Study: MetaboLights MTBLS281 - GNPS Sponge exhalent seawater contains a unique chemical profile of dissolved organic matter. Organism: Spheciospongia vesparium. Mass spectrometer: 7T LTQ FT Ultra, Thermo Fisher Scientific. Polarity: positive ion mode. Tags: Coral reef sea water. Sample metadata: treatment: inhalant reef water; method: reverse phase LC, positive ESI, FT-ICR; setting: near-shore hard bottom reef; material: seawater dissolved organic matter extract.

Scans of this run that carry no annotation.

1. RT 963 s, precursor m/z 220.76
strong (>30%): 201.980 202.993
medium (5-30%): 137.031 147.044 160.130 161.124 164.953 174.114 175.079 176.223 177.143 178.155 179.123 189.152 192.108 193.116 204.202 206.223

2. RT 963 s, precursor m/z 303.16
strong (>30%): 285.096
medium (5-30%): 243.099 247.071 257.032 267.144
weak (<5%): 229.092 239.099 241.128 245.131 259.092 261.024 275.099

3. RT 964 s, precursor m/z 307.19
strong (>30%): 289.021
medium (5-30%): 247.180 261.118 271.050 279.066
weak (<5%): 201.099 207.162 208.072 229.047 233.146 242.995 245.029 249.165 263.163 265.220 275.078 288.176 290.023

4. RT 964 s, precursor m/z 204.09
strong (>30%): 125.973 168.009 186.021
medium (5-30%): 138.028 158.112 162.077 176.002
weak (<5%): 144.965 148.110 159.000 160.157 160.949 187.077 189.066

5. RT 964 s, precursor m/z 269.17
strong (>30%): 251.110
medium (5-30%): 209.066 213.142 223.057 225.040 227.178 233.041 241.081
weak (<5%): 169.088 180.989 185.056 191.089 195.096 205.193 211.125 239.182 252.011 254.099

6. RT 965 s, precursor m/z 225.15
strong (>30%): 207.049
medium (5-30%): 123.035 165.061 179.014 183.062 189.173 197.141
weak (<5%): 146.954 161.056 167.124 169.007 181.188 193.122 205.248 208.057

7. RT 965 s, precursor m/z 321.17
strong (>30%): 303.138
medium (5-30%): 257.070 260.957 275.111 277.126 285.189 293.110
weak (<5%): 194.000 229.162 233.048 245.049 247.039 259.169 263.212 265.195 279.080 289.218 304.154

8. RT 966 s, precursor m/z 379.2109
strong (>30%): 361.049
medium (5-30%): 315.104 333.060 335.124 343.113 362.104
weak (<5%): 252.043 273.025 291.053 299.117 301.146 307.119 317.038 319.090 334.236 347.079 351.235 360.266

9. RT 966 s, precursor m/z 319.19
strong (>30%): 301.084
medium (5-30%): 245.100 255.034 259.024 273.056 277.125 283.139 291.062
weak (<5%): 191.053 217.098 225.102 231.247 241.002 257.006 261.006 263.282 265.096 275.168

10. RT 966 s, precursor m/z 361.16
strong (>30%): 343.119
medium (5-30%): 297.194 299.116 301.040 315.107 317.111 325.154 342.137 344.032
weak (<5%): 261.263 269.214 287.172 300.081 303.150 307.225 316.261 319.201 333.101

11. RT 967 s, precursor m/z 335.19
strong (>30%): 317.048
medium (5-30%): 271.072 275.113 289.135 299.140 335.193
weak (<5%): 207.028 216.846 253.161 257.091 261.144 273.186 281.213 291.231 293.080 303.091 307.187

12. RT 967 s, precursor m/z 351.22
strong (>30%): 333.075
medium (5-30%): 289.256 305.121 315.086 333.990
weak (<5%): 261.101 269.092 287.107 291.218 297.179 306.052 319.035 323.116 332.262

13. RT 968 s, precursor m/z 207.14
strong (>30%): 151.002 165.002 189.032
medium (5-30%): 108.970 110.911 123.045 135.077 137.062 147.092 149.060 160.947 179.088 190.030
weak (<5%): 94.960 107.033 120.945 133.138 163.099

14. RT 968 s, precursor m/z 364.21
strong (>30%): 346.095 347.019
medium (5-30%): 300.173 318.077 319.102 328.100 329.073 336.229 345.168
weak (<5%): 261.134 274.164 301.208 304.142 305.179 317.223 321.070 327.241 332.104

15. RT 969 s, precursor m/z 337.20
strong (>30%): 319.043
medium (5-30%): 235.119 273.165 277.108 291.116 301.108 320.020
weak (<5%): 209.145 249.252 261.181 263.024 275.095 283.173 292.146 293.108 295.186 305.019 309.198

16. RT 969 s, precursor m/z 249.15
strong (>30%): 231.022
medium (5-30%): 147.009 175.088 185.078 189.142 203.056 207.083 213.134 221.132
weak (<5%): 137.109 159.170 161.034 164.972 187.094 191.073 193.231 205.186 232.026

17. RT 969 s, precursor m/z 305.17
strong (>30%): 287.072
medium (5-30%): 245.172 246.987 259.151 269.154
weak (<5%): 189.182 205.099 207.111 217.039 229.099 241.070 243.045 249.147 261.111 262.953 273.067 276.961 287.807

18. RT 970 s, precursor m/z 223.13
strong (>30%): 205.031
medium (5-30%): 139.010 149.124 163.046 165.037 167.011 177.030 179.037 180.995 187.007 195.054 206.111
weak (<5%): 123.128 124.991 135.066 145.027 147.166 151.136

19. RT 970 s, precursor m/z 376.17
strong (>30%): 312.083 358.096
medium (5-30%): 121.949 357.225 359.068
weak (<5%): 255.084 313.090 329.233 330.129 331.145 339.205 340.064 341.127

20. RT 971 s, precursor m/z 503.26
strong (>30%): 467.149 485.081
medium (5-30%): 375.180 421.188 423.336 439.277 441.273 449.048 457.226 459.301 468.350 471.115 485.878
weak (<5%): 357.272 427.212 440.026 475.244 493.975

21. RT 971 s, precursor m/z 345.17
strong (>30%): 327.080
medium (5-30%): 281.173 285.134 299.090 301.148 309.162 317.120 328.029
weak (<5%): 199.151 217.144 226.965 253.138 257.239 263.126 267.132 271.164 283.171 287.098

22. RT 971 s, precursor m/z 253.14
strong (>30%): 235.054
medium (5-30%): 189.066 193.112 197.117 207.028 217.172 225.098
weak (<5%): 165.099 175.052 183.096 191.057 195.108 203.093 208.990 210.145 211.065 221.173 236.003

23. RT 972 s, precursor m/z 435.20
strong (>30%): 417.099
medium (5-30%): 371.218 389.134 391.075 399.123 407.262 416.177 418.040
weak (<5%): 307.050 325.125 335.166 353.271 355.139 361.017 362.991 375.157 390.036 403.086

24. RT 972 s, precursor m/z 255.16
strong (>30%): 236.991
medium (5-30%): 195.027 209.052 211.040 213.108 219.203 227.155
weak (<5%): 167.191 181.082 199.186 201.132 210.123 212.259 223.209 225.094 236.084 238.181 239.991

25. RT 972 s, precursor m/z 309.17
strong (>30%): 291.100
medium (5-30%): 121.079 138.962 182.009 245.078 247.028 249.088 263.043 266.965 273.106 276.994 281.166 290.119 292.091
weak (<5%): 203.006 235.199 251.106 265.058

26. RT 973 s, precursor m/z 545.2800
strong (>30%): 527.124
medium (5-30%): 417.209 463.113 481.197 483.187 499.107 501.074 509.210 528.243
weak (<5%): 369.207 453.114 464.053 485.199 491.192 499.952 510.146 517.061 526.249

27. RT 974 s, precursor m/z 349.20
strong (>30%): 331.054
medium (5-30%): 285.105 289.117 303.098 313.076
weak (<5%): 257.123 261.013 267.176 269.005 271.129 275.228 287.115 295.280 305.161 316.979 321.104 332.045 349.201

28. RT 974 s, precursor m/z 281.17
strong (>30%): 263.051
medium (5-30%): 203.050 216.924 221.064 223.143 235.066 237.057 239.125 245.153 249.115 253.141 264.011
weak (<5%): 137.033 175.060 185.231 189.194 211.080 225.137

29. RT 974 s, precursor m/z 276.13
strong (>30%): 258.054
medium (5-30%): 198.014 202.094 216.180 230.137 232.042 233.130 234.104 240.258 248.046 257.051 259.154
weak (<5%): 135.957 149.114 189.090 220.231 241.139 261.119

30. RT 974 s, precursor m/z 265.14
strong (>30%): 247.027
medium (5-30%): 181.175 186.975 205.055 219.153 221.192 223.230 229.098 237.043
weak (<5%): 163.159 173.072 177.031 191.089 201.167 207.098 209.048 233.119 250.122

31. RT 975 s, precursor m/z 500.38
strong (>30%): 482.101 483.120
medium (5-30%): 373.187 438.126 454.253 464.174 465.096 472.163
weak (<5%): 233.164 290.987 372.187 420.185 437.103 439.391 447.156 455.201 456.185 457.195

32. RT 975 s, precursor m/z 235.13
strong (>30%): 179.014 189.091 207.065 217.078
medium (5-30%): 145.074 147.035 174.999 191.101 193.044 199.164
weak (<5%): 105.016 150.960 157.085 161.150 165.026 171.000 173.132 177.015

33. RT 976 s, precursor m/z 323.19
strong (>30%): 305.093
medium (5-30%): 235.141 258.932 263.179 265.052 277.035 279.070 287.116 295.014
weak (<5%): 185.020 223.159 239.194 243.199 261.162 269.086 278.155 281.149 306.098

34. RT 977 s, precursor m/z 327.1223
strong (>30%): 281.063 309.098
medium (5-30%): 221.053 235.153 237.247 247.028 263.094 267.066 291.183
weak (<5%): 223.139 249.109 265.224 283.117 299.165

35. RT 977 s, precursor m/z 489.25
strong (>30%): 453.141 471.159
medium (5-30%): 361.200 425.188 427.138 435.196 443.092 445.098 470.262 472.168
weak (<5%): 355.024 377.149 407.109 417.209 444.181 454.273 457.209 461.308

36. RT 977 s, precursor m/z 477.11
strong (>30%): 458.255 459.108
medium (5-30%): 412.151 413.053 423.289 430.157 431.211 433.167 440.098 441.120 460.052
weak (<5%): 331.178 350.313 385.201 403.025 417.166 432.165 442.082

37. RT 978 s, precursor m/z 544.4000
strong (>30%): 526.163 527.153
medium (5-30%): 417.164 480.780 483.309 498.018 498.892 500.062 501.039 508.164 508.665 509.427
weak (<5%): 415.992 454.370 463.359 468.948 481.332 516.230

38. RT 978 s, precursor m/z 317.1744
strong (>30%): 299.134
medium (5-30%): 197.097 215.109 219.106 255.217 257.102 267.021 271.130 273.156 281.059 285.058 289.012
weak (<5%): 228.955 243.129 253.121 259.197 263.176 275.225

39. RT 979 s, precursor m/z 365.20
strong (>30%): 347.079
medium (5-30%): 301.081 305.224 311.265 319.046 320.106 329.066 346.314 348.097
weak (<5%): 287.163 291.076 310.133 321.091 333.002 337.069

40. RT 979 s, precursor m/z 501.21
strong (>30%): 483.143
medium (5-30%): 373.038 439.152 441.171 455.168 457.208 465.221 482.395 484.195
weak (<5%): 325.233 374.121 423.291 427.201 429.232 437.316 447.250 469.080 473.304

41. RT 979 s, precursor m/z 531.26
strong (>30%): 513.087
medium (5-30%): 403.222 469.130 471.224 485.172 487.245 495.051 499.233 513.658 514.376
weak (<5%): 385.344 404.178 407.297 468.195 484.313 486.180 503.332 512.168

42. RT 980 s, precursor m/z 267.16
strong (>30%): 249.043
medium (5-30%): 205.116 207.070 221.062 223.205 225.177 231.045 239.120
weak (<5%): 169.116 184.971 189.064 193.110 203.079 209.123 224.210 235.088 250.145

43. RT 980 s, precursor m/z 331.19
strong (>30%): 313.054
medium (5-30%): 267.090 285.114 287.149 295.102 303.197
weak (<5%): 123.031 229.075 239.130 243.097 253.054 257.169 261.082 269.098 271.183 273.156 275.126 289.187

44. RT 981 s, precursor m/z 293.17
strong (>30%): 275.033
medium (5-30%): 219.191 220.143 229.246 233.211 239.175 247.111 257.029 261.069 265.069
weak (<5%): 205.179 215.175 221.217 237.181 248.023 249.182 251.204 274.204

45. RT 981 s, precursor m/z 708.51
strong (>30%): 690.252 691.123
medium (5-30%): 356.157 373.142 393.029 547.157 563.228 634.085 646.339 647.276 672.055 672.877 678.064 689.544
weak (<5%): 349.074 507.085 627.953 664.026

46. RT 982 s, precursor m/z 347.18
strong (>30%): 329.136
medium (5-30%): 287.182 301.021 311.137
weak (<5%): 238.949 245.108 247.089 269.038 273.129 283.169 285.258 289.098 293.135 303.133 305.134 315.080 319.185 330.104

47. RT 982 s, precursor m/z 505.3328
strong (>30%): 487.131
medium (5-30%): 331.316 389.313 443.299 447.313 459.200 461.221 468.680 469.207 470.259 488.098
weak (<5%): 434.467 441.214 445.141 451.047 457.199 460.118 475.289

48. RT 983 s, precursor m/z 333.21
strong (>30%): 315.089
medium (5-30%): 269.055 271.147 273.153 287.118 289.157 297.102 305.090
weak (<5%): 241.234 245.137 255.180 259.029 275.194 277.165 285.154 288.304 291.178 303.170

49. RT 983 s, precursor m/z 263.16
strong (>30%): 203.082 245.092
medium (5-30%): 133.064 147.072 157.120 159.018 161.094 163.175 175.052 185.146 189.064 207.153 217.180 219.117 220.972 227.177 235.026
weak (<5%): 173.004

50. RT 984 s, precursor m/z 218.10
strong (>30%): 175.978
medium (5-30%): 200.029
weak (<5%): 138.047 168.021 173.992 174.989 185.864 190.014

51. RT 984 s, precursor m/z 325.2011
strong (>30%): 269.156 307.067
medium (5-30%): 261.185 265.086 268.095 279.092 281.116 289.131 293.084 297.079 308.183 325.201
weak (<5%): 212.049 225.070 251.260 271.149 280.185 282.985

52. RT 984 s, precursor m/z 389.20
strong (>30%): 371.074
medium (5-30%): 181.086 209.154 325.165 327.238 330.947 343.059 345.217 353.186 361.244
weak (<5%): 219.163 297.046 313.066 315.076 329.138 344.224 356.979 371.903

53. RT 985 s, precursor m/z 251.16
strong (>30%): 233.036
medium (5-30%): 177.135 187.049 191.131 193.036 205.096 209.112 215.174 223.130
weak (<5%): 149.144 159.106 163.130 172.992 189.206 195.146 207.235 219.156 232.195

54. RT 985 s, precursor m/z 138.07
strong (>30%): 95.907 120.066 120.950 138.071
medium (5-30%): 56.000 68.882 96.899 109.909 111.067
weak (<5%): 66.955 82.879 93.066 95.120 107.967 122.997

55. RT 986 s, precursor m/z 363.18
strong (>30%): 345.134
medium (5-30%): 299.131 303.206 317.114 327.104 344.127
weak (<5%): 235.170 275.111 285.020 289.193 301.181 309.215 318.118 319.145 321.094 335.221 345.984

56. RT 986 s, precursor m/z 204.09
strong (>30%): 125.947 167.946 185.940
medium (5-30%): 137.950 144.074 162.138 176.047
weak (<5%): 147.976 158.037 159.998 163.023 187.136 189.118

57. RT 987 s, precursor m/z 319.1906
strong (>30%): 301.159
medium (5-30%): 241.129 245.181 255.219 259.111 273.081 275.284 283.139 291.103
weak (<5%): 190.000 209.218 217.051 221.055 243.140 257.156 263.047 265.142 277.136

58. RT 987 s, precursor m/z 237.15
strong (>30%): 219.114
medium (5-30%): 163.131 173.121 177.044 180.966 191.110 194.968 201.164 209.037
weak (<5%): 134.904 149.107 153.064 159.167 165.115 177.991 179.177 193.067 220.062

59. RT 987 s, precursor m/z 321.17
strong (>30%): 303.087
medium (5-30%): 261.012 275.148 285.173 293.153
weak (<5%): 215.087 218.995 221.180 231.051 233.058 257.198 259.091 263.011 265.057 266.972 277.106 279.236 304.138

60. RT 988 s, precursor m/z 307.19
strong (>30%): 289.051
medium (5-30%): 233.161 245.077 247.178 261.055 263.211 271.087
weak (<5%): 189.057 205.053 243.071 249.073 251.107 253.212 265.191 279.268 288.214 290.217

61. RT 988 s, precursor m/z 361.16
strong (>30%): 343.042
medium (5-30%): 301.140 315.148 317.170 325.106 333.148
weak (<5%): 273.179 276.994 279.193 283.088 287.192 297.072 303.158 329.009 344.085

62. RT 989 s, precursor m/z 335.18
strong (>30%): 317.109
medium (5-30%): 271.126 275.162 289.082 299.103
weak (<5%): 207.175 219.249 247.231 257.058 261.231 273.113 277.210 281.109 291.135 303.178 307.080 316.373 318.160

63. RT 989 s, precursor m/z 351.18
strong (>30%): 333.104
medium (5-30%): 272.996 287.089 291.199 297.139 305.107 315.111
weak (<5%): 249.201 269.081 277.054 279.190 289.128 306.229 307.101 319.021 323.099 332.111 334.258

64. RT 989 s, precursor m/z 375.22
strong (>30%): 357.117
medium (5-30%): 267.029 311.201 313.045 315.072 329.086 331.186 339.103 358.117
weak (<5%): 247.208 268.113 287.245 301.118 330.146 333.049 343.083 347.068 356.131

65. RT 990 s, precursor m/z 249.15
strong (>30%): 231.086
medium (5-30%): 136.965 151.066 189.077 203.023 207.053 213.036 221.026
weak (<5%): 82.891 107.094 121.108 148.992 161.047 175.125 185.082 192.972 205.044 232.086

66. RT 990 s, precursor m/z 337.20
strong (>30%): 235.134 319.014
medium (5-30%): 150.914 207.049 263.158 273.125 277.073 291.083 301.109 305.103 309.081
weak (<5%): 189.170 217.018 249.061 259.106 275.121 279.232 295.147

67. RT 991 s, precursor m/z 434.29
strong (>30%): 389.194 416.146 417.116
medium (5-30%): 371.062 388.067 398.081 399.001
weak (<5%): 303.981 345.258 361.812 370.150 372.216 374.207 389.958 402.184 404.366 406.297 407.122

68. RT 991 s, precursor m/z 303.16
strong (>30%): 285.174
medium (5-30%): 215.149 225.202 241.143 243.095 245.120 247.137 257.237 259.112 261.055 267.114 275.136 284.145
weak (<5%): 175.071 219.057 229.100 239.244 286.049

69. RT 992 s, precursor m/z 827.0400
strong (>30%): 808.146 809.161
medium (5-30%): 384.342 432.312 646.871 680.279 681.175 690.482 699.079 719.310 747.457 752.589 773.030 780.997 782.235 783.319 790.454 791.200

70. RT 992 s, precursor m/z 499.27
strong (>30%): 481.086
medium (5-30%): 371.220 435.143 453.136 455.307 463.043 482.229
weak (<5%): 313.281 381.138 389.136 399.114 417.077 425.210 437.098 444.966 454.097 471.364 480.288

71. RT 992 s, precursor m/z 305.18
strong (>30%): 287.081
medium (5-30%): 204.937 227.071 241.099 245.155 247.124 259.142 261.153 263.137 269.107 277.238
weak (<5%): 220.969 223.051 231.088 243.138 249.054 286.240 288.046

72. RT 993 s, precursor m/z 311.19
strong (>30%): 293.081
medium (5-30%): 223.032 249.035 251.044 265.149 267.072 269.121 275.204 283.142 294.046
weak (<5%): 213.149 227.140 237.029 247.012 253.010 256.982 266.187 281.210

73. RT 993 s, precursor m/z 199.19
strong (>30%): 171.040 180.974
medium (5-30%): 79.013 80.987 82.999 94.003 96.974 97.894 107.014 121.981 125.147 139.103 143.005 152.929 157.036 157.895 182.101 184.227

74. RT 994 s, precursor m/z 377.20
strong (>30%): 359.157
medium (5-30%): 313.217 317.041 331.046 341.145 358.235
weak (<5%): 248.995 295.220 315.193 318.091 332.029 333.293 345.191 347.329 349.014 360.129
